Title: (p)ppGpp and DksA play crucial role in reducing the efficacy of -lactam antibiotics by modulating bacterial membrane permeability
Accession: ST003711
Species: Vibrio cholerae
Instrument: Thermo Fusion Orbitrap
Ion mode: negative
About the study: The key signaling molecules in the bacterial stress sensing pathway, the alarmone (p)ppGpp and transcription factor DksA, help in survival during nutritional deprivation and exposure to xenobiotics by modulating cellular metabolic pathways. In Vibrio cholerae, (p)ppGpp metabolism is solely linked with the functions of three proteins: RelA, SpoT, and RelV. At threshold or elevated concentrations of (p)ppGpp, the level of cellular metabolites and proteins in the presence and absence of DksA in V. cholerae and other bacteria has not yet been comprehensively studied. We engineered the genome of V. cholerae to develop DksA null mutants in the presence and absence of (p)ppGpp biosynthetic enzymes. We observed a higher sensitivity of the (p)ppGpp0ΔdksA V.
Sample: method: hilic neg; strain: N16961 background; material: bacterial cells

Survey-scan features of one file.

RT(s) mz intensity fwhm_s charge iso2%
1179 125.9001 1.1e4 27 - -
1179 122.0358 1.1e4 30 - -
1179 130.0409 9.7e3 27 - -
1179 194.9058 7.6e3 66 - -
1179 492.8369 6.8e3 57 - -
1179 228.0083 5.3e3 83 - -
1179 442.9076 5.2e3 21 - -
1179 534.8480 5.1e3 80 - -
1179 239.0599 5.1e3 7 - -
1180 380.8895 1.1e4 14 - -
1180 346.9284 1.0e4 35 - -
1180 132.0566 9.7e3 39 - -
1180 414.3591 8.9e3 11 - -
1180 148.0259 8.5e3 27 - -
1180 125.8989 7.1e3 35 - -
1180 408.9465 7.0e3 27 - -
1180 414.8504 5.9e3 30 - -
1180 535.3433 5.6e3 9 - -
1180 384.8835 5.3e3 7 - -
1180 416.8478 5.1e3 7 - -
1180 440.9105 5.0e3 12 - -
1182 540.7455 8.3e3 62 - -
1182 404.9525 7.4e3 14 - -
1182 622.7499 6.0e3 57 - -
1182 394.9050 5.7e3 11 - -
1182 420.9654 5.6e3 7 - -
1182 422.9621 5.2e3 9 - -
1182 344.9314 4.8e3 21 - -
1184 123.9019 2.1e4 39 - -
1184 196.9943 1.9e4 90 - -
1184 350.8697 1.7e4 73 - -
1184 171.0677 7.0e3 16 - -
1184 108.0212 4.9e3 27 - -
1186 111.0198 5.5e4 30 - -
1186 164.0208 1.1e4 37 - -
1186 148.0515 9.0e3 35 - -
1186 157.0519 7.7e3 30 - -
1186 519.3484 7.2e3 21 - -
1186 124.0515 6.3e3 32 - -
1186 409.3115 5.5e3 18 - -
1186 306.8535 5.4e3 43 - -
1186 640.7200 5.1e3 35 - -
1187 459.3272 1.8e4 18 1 -
1187 120.0565 1.2e4 43 - -
1187 334.8958 1.1e4 99 - -
1187 542.7430 8.5e3 101 - -
1187 134.9444 6.2e3 11 - -
1189 270.8588 4.4e4 738 - -
1189 416.8413 5.7e3 66 - -
1193 468.8105 1.1e4 85 - -
1193 135.8946 1.1e4 78 - -
1193 78.9187 6.1e3 152 - -
1193 378.8857 5.5e3 92 - -
1193 588.7512 5.4e3 62 - -
1195 189.0894 5.5e3 51 - -
1195 280.9380 5.2e3 46 - -
1196 272.8562 2.1e4 103 - -
1196 94.9804 1.9e4 142 - -
1196 408.8284 1.1e4 73 - -
1196 362.8200 9.6e3 90 - -
1196 392.7971 9.1e3 73 - -
1196 448.8468 9.0e3 62 - -
1196 616.6754 5.2e3 44 - -
1198 310.8513 1.6e4 98 - -
1198 360.8227 1.1e4 149 - -
1198 468.7922 7.4e3 98 - -
1198 506.8054 6.2e3 78 - -
1200 254.8907 8.4e3 69 - -
1200 606.7231 6.8e3 23 - -
1200 327.1807 5.1e3 28 - -
1200 492.7717 5.0e3 51 - -
1202 508.7456 6.6e3 82 - -
1203 99.0062 2.5e4 119 - -
1203 236.9186 1.7e4 73 - -
1203 506.7480 1.0e4 53 - -
1203 432.8154 1.0e4 71 - -
1203 142.9960 9.0e3 69 - -
1203 354.8412 5.2e3 73 - -
1203 484.7583 5.2e3 76 - -
1205 252.8926 3.3e4 89 - -
1205 136.8916 2.6e4 113 - -
1205 522.7793 6.8e3 78 - -
1205 133.9496 5.2e3 23 - -
1205 136.9414 5.1e3 119 - -
1205 604.7253 5.0e3 41 - -
1205 590.7491 4.8e3 30 - -
1207 256.8821 1.1e4 69 - -
1207 396.8387 7.7e3 66 - -
1207 580.6806 6.4e3 48 - -
1207 410.8262 5.2e3 69 - -
1207 662.7671 5.1e3 11 - -
1207 352.8677 4.8e3 101 - -
1209 500.7288 5.1e3 27 - -
1209 600.7015 4.8e3 83 - -
1210 220.8873 1.2e4 74 - -
1210 604.7825 5.2e3 27 - -
1210 336.8881 5.1e3 53 - -
1210 298.8617 4.9e3 78 - -
1210 394.9050 4.8e3 12 - -
1212 444.7658 1.4e4 110 - -
1212 452.8364 7.0e3 64 - -
1212 159.9922 5.8e3 167 - -
1212 444.7477 5.5e3 73 - -
1212 372.8312 5.2e3 57 - -
1214 370.8151 1.8e4 89 - -
1214 424.8023 1.2e4 89 - -
1214 372.8127 9.9e3 90 - -
1214 336.8365 6.6e3 83 - -
1214 426.8004 6.3e3 43 - -
1216 111.0198 4.4e4 11 - -
1216 236.8613 4.0e4 89 - -
1216 296.8825 2.0e4 83 - -
1216 526.7689 7.5e3 71 - -
1216 624.7462 6.0e3 20 - -
1216 372.7943 5.3e3 58 - -
1216 514.8185 4.8e3 51 - -
1218 360.3122 5.0e4 9 1 -
1218 158.9700 4.6e4 99 - -
1218 346.2965 8.2e3 7 - -
1219 212.8741 1.9e4 87 - -
1219 116.9594 1.3e4 85 - -
1219 294.8200 8.4e3 78 - -
1219 434.7553 6.8e3 126 - -
1221 159.9652 1.8e4 126 - -
1221 161.9445 1.4e4 126 - -
1221 318.8644 9.9e3 82 - -
1221 274.8355 9.0e3 92 - -
1221 542.7250 6.7e3 82 - -
1221 484.7011 6.4e3 105 - -
1221 492.8367 5.8e3 18 - -
1221 396.7340 5.4e3 23 - -
1223 334.8384 1.8e4 80 - -
1223 410.7686 1.1e4 60 - -
1223 402.7559 9.6e3 101 - -
1223 490.7741 7.7e3 58 - -
1223 564.7068 7.4e3 66 - -
1223 566.7043 6.0e3 74 - -
1223 508.7275 5.2e3 51 - -
1225 518.6983 9.3e3 101 - -
1225 544.7222 6.6e3 64 - -
1225 582.6781 5.1e3 74 - -
1226 114.9801 4.9e4 94 - -
1226 326.8252 2.3e4 96 - -
1226 460.7971 6.9e3 96 - -
1228 348.7862 9.4e3 85 - -
1228 444.6823 6.0e3 18 - -
1228 214.8713 5.7e3 74 - -
1230 408.7710 1.5e4 87 - -
1230 312.8487 8.3e3 92 - -
1230 482.7609 7.7e3 90 - -
1230 482.7037 7.1e3 119 - -
1230 458.6591 5.9e3 67 - -
1232 98.9667 5.4e4 200 - -
1232 160.9493 2.1e4 92 - -
1232 310.7939 1.8e4 83 - -
1232 230.8453 1.4e4 101 - -
1232 328.8228 1.4e4 85 - -
1232 336.8177 6.1e3 58 - -
1232 158.1266 5.7e3 78 - -
1234 122.0246 3.4e4 82 - -
1234 302.7807 1.9e4 80 - -
1234 420.7787 6.6e3 103 - -
1234 446.7635 6.5e3 129 - -
1234 362.7368 6.2e3 51 - -
1234 434.7947 5.5e3 53 - -
1234 486.6984 5.0e3 21 - -
1235 92.9278 3.5e4 51 - -
1235 346.7887 2.3e4 117 - -
1235 328.8174 1.6e4 103 - -
1235 426.7939 1.1e4 57 - -
1235 212.9574 8.4e3 74 - -
1235 520.6958 5.9e3 98 - -
1235 446.7452 5.7e3 78 - -
1237 228.8481 3.3e4 96 - -
1237 468.7270 7.0e3 80 - -
1237 498.7349 6.8e3 37 - -
1237 466.7297 6.1e3 96 - -
1237 460.7139 6.1e3 51 - -
1237 394.7946 4.9e3 67 - -
1237 580.7378 4.8e3 18 - -
1239 386.7814 6.6e3 90 - -
1239 476.6871 6.4e3 78 - -
1239 560.6308 5.0e3 11 - -
1239 118.9181 4.8e3 50 - -
1241 230.8403 1.9e4 108 - -
1241 286.8069 1.0e4 103 - -
1241 108.0215 7.8e3 27 - -
1241 160.9681 5.3e3 12 - -
1241 306.7755 4.7e3 23 - -
1242 320.8043 8.4e3 53 - -
1242 520.6778 7.7e3 60 - -
1242 558.6335 7.0e3 106 - -
1242 418.7813 6.0e3 85 - -
1244 344.7913 2.6e4 121 - -
1244 330.8147 1.5e4 103 - -
1244 442.7684 1.5e4 94 - -
1244 238.8594 1.3e4 64 - -
1246 248.8114 3.0e4 113 - -
1246 169.8771 1.0e4 51 - -
1246 348.7679 9.8e3 92 - -
1246 378.7110 7.8e3 76 - -
1246 386.7239 6.8e3 99 - -
1246 474.6905 6.1e3 96 - -
1246 99.0086 5.2e3 28 - -
1246 213.1497 5.1e3 34 - -
1248 272.8381 2.1e4 87 - -
1248 232.8374 1.5e4 101 - -
1248 480.6770 6.8e3 90 - -
1248 332.8123 4.8e3 57 - -
1249 134.9255 4.5e4 106 - -
1249 420.7213 1.6e4 115 - -
1249 306.7702 1.6e4 94 - -
1249 400.7578 1.3e4 105 - -
1249 288.8041 9.3e3 69 - -
1249 92.9327 7.2e3 106 - -
1249 460.6565 6.9e3 99 - -
1251 404.7470 1.0e4 106 - -
1251 378.7052 6.5e3 92 - -
1251 114.0559 4.8e3 12 - -
1253 428.7916 9.9e3 94 - -
1253 422.7187 9.7e3 71 - -
1253 384.7839 9.2e3 87 - -
1253 496.6512 8.8e3 99 - -
1253 402.7495 7.6e3 34 - -
1253 516.7011 7.2e3 117 - -
1253 592.6311 6.5e3 53 - -
1253 580.6809 4.8e3 9 - -
1255 304.7781 1.4e4 96 - -
1255 346.7706 1.1e4 92 - -
1255 312.7915 9.9e3 82 - -
1255 500.7271 6.8e3 25 - -
1255 452.6431 5.7e3 34 - -
1255 498.6305 5.6e3 30 - -
1255 326.7391 5.5e3 43 - -
1257 394.6794 1.3e4 99 - -
1257 117.9546 8.2e3 124 - -
1258 502.7243 8.4e3 94 - -
1258 576.6582 6.9e3 46 - -
1258 444.6824 5.1e3 50 - -
1260 246.8143 4.0e4 113 - -
1260 418.7240 1.6e4 67 - -
1260 308.7675 6.3e3 101 - -
1262 136.9225 1.4e4 101 - -
1262 550.6197 6.1e3 34 - -
1262 518.6806 5.3e3 25 - -
1262 438.7501 4.8e3 35 - -
1262 113.0606 4.8e3 11 - -
1264 161.0454 4.8e3 30 - -
1265 94.9249 3.8e4 46 - -
1265 90.9357 2.2e4 112 - -
1265 494.6538 1.1e4 87 - -
1265 384.7265 8.1e3 105 - -
1265 534.6464 6.1e3 60 - -
1265 708.4957 5.5e3 18 - -
1265 518.6150 4.8e3 50 - -
1267 324.7415 1.7e4 83 - -
1267 178.8428 6.9e3 82 - -
1267 458.7165 6.0e3 112 - -
1267 136.0403 4.9e3 16 - -
1269 92.9278 5.3e4 23 - -
1269 336.7782 1.0e4 147 - -
1269 492.6565 7.9e3 74 - -
1271 322.7441 3.2e4 106 - -
1271 320.7469 2.6e4 112 - -
1271 496.6334 7.4e3 96 - -
1271 132.0566 5.1e3 14 - -
1271 592.5478 5.1e3 34 - -
1273 478.6796 1.0e4 39 - -
1273 250.8090 9.3e3 78 - -
1273 376.7134 7.6e3 113 - -
1274 242.7955 9.6e3 105 - -
1274 542.6597 7.0e3 85 - -
1276 406.7446 6.1e3 103 - -
1276 74.9617 5.5e3 110 - -
1276 93.0093 5.1e3 60 - -
1278 396.6767 2.1e4 94 - -
1278 416.8477 5.1e3 39 - -
1280 552.6132 8.3e3 62 - -
1280 322.8015 7.5e3 90 - -
1280 310.9346 6.2e3 74 - -
1280 400.6716 5.5e3 66 - -
1280 118.9181 5.4e3 9 - -
1281 472.6066 1.5e4 94 - -
1281 398.6741 1.3e4 80 - -
1281 380.7025 1.2e4 80 - -
1281 454.6348 1.1e4 76 - -
1281 570.5839 7.0e3 105 - -
1281 668.4778 6.1e3 76 - -
1281 566.5898 5.6e3 23 - -
1281 154.9472 5.5e3 87 - -
1281 398.7313 5.1e3 48 - -
1283 684.4518 4.9e3 28 - -
1285 304.7729 1.4e4 103 - -
1285 646.4963 4.9e3 32 - -
1287 452.6437 6.1e3 18 - -
1287 510.6017 5.5e3 9 - -
1288 644.4995 5.2e3 16 - -
1290 474.6041 8.8e3 64 - -
1290 618.4747 6.8e3 82 - -
1290 328.9007 5.0e3 69 - -
1292 456.6325 1.1e4 85 - -
1292 532.5626 6.6e3 60 - -
1292 450.6169 5.7e3 76 - -
1292 100.9645 5.1e3 80 - -
1292 102.0640 5.0e3 74 - -
1294 528.5681 8.5e3 62 - -
1294 376.6843 6.1e3 53 - -
1294 136.9967 5.5e3 18 - -
1294 458.6299 5.4e3 48 - -
1294 544.5994 5.3e3 7 - -
1296 382.7001 7.2e3 82 - -
1296 666.4805 5.5e3 60 - -
1297 280.8876 1.0e4 64 - -
1297 394.7368 6.2e3 121 - -
1297 154.0369 5.7e3 103 - -
1299 719.4873 6.1e3 20 - -
1299 542.5447 6.0e3 69 - -
1299 219.1755 5.5e3 12 - -
1299 398.7313 5.5e3 44 - -
1299 572.5816 5.1e3 34 - -
1301 470.6093 1.7e4 96 - -
1301 101.9807 5.8e3 85 - -
1303 468.6121 9.7e3 87 - -
1303 436.6693 6.3e3 87 - -
1303 330.7758 5.6e3 69 - -
1304 110.0246 5.7e3 7 - -
1304 194.9058 5.3e3 48 - -
1306 538.5258 9.9e3 35 - -
1306 169.8770 6.2e3 18 - -
1308 256.8431 8.7e3 71 - -
1310 554.6101 7.3e3 99 - -
1310 284.8063 5.4e3 12 - -
1310 736.3916 5.2e3 9 - -
1310 113.0606 5.0e3 69 - -
1312 340.7729 6.4e3 154 - -
1313 466.5915 5.7e3 78 - -
1315 464.5940 1.2e4 112 - -
1317 370.8516 6.9e3 83 - -
1317 354.8202 6.8e3 82 - -
1317 206.8790 5.8e3 89 - -
1317 311.2958 4.9e3 20 - -
1319 110.0358 5.0e3 37 - -
1320 568.5866 8.5e3 20 - -
1320 207.1391 6.1e3 113 - -
1320 674.4394 5.8e3 74 - -
1320 414.8505 5.6e3 62 - -
1320 828.2938 5.5e3 51 - -
1324 538.5247 8.4e3 32 - -
1327 118.9306 5.4e4 34 - -
1327 201.8020 1.2e4 55 - -
1327 646.4426 6.8e3 16 - -
1327 169.8770 6.5e3 25 - -
1327 134.9445 5.8e3 37 - -
1327 332.7731 5.0e3 59 - -
1327 376.6842 4.9e3 23 - -
1329 128.9594 5.2e4 43 - -
1331 199.8050 4.7e4 66 - -
1333 428.7528 5.8e3 30 - -
1336 352.9451 5.4e3 62 - -
1338 100.9645 5.0e3 32 - -
1340 238.9941 4.8e3 25 - -
1342 394.6500 5.3e3 25 - -
1345 162.8390 4.7e4 41 - -
1345 142.0508 4.9e3 32 - -
1347 768.3374 5.4e3 55 - -
1349 646.4425 6.0e3 23 - -
1349 155.8655 4.9e3 74 - -
1349 654.4284 4.9e3 23 - -
1351 278.8616 5.4e3 55 - -
1351 291.0275 5.4e3 25 - -
1351 358.8335 4.8e3 32 - -
1352 524.5491 7.4e3 103 - -
1352 169.8770 6.8e3 21 - -
1356 329.1529 5.8e3 20 - -
1358 746.3453 6.7e3 53 - -
1358 694.3758 5.8e3 48 - -
1363 658.4665 4.8e3 16 - -
1367 102.0640 5.5e3 71 - -
1370 164.0208 5.3e3 27 - -
